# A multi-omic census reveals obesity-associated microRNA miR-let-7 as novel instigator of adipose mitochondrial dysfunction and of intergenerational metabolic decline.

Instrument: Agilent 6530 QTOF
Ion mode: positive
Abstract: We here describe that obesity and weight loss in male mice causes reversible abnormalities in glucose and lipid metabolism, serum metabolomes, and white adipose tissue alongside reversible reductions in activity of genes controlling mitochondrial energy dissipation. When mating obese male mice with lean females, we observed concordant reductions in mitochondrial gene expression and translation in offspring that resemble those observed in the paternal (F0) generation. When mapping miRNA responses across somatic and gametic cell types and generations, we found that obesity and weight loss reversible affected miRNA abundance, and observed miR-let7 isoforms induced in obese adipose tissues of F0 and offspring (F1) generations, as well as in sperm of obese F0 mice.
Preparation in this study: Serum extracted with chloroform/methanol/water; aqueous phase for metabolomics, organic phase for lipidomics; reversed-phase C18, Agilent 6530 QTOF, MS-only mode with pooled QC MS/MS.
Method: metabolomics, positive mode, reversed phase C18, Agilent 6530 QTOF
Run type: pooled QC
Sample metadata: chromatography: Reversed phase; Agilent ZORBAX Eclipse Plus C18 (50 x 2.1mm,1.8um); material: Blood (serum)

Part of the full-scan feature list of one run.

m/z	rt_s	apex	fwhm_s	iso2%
118.910	585	1.2e3	2	-
59.061	585	1.1e3	3	-
117.938	585	1.0e3	7	-
129.934	585	9.1e2	4	-
92.901	585	8.0e2	3	-
150.116	585	6.2e2	4	-
263.874	585	6.1e2	4	-
238.829	585	5.8e2	2	-
170.960	585	1.9e3	3	-
310.856	585	1.2e3	2	-
144.036	585	9.0e2	12	-
100.184	585	7.1e2	12	-
129.937	585	7.0e2	3	-
716.126	585	7.2e2	8	-
113.963	586	2.9e3	16	-
101.962	586	8.1e2	8	-
236.934	586	6.3e2	4	-
145.971	586	1.2e3	6	-
111.018	586	1.2e3	7	-
123.052	586	8.4e2	8	-
302.912	586	7.1e2	3	-
300.907	586	6.7e2	1	-
90.586	586	6.0e2	3	-
288.898	586	1.7e3	5	-
299.909	586	1.5e3	8	-
89.611	586	1.3e3	3	-
133.971	586	1.2e3	7	-
150.988	586	1.1e3	12	-
303.897	586	7.4e2	6	-
295.885	586	6.1e2	5	-
299.912	587	1.5e3	3	-
178.991	587	1.1e3	14	-
155.966	587	8.4e2	3	-
120.968	587	7.8e2	5	-
291.885	587	7.1e2	3	-
69.497	587	7.0e2	2	-
168.017	587	6.6e2	6	-
241.884	587	2.8e3	3	-
282.910	587	2.0e3	4	-
259.893	587	9.3e2	11	-
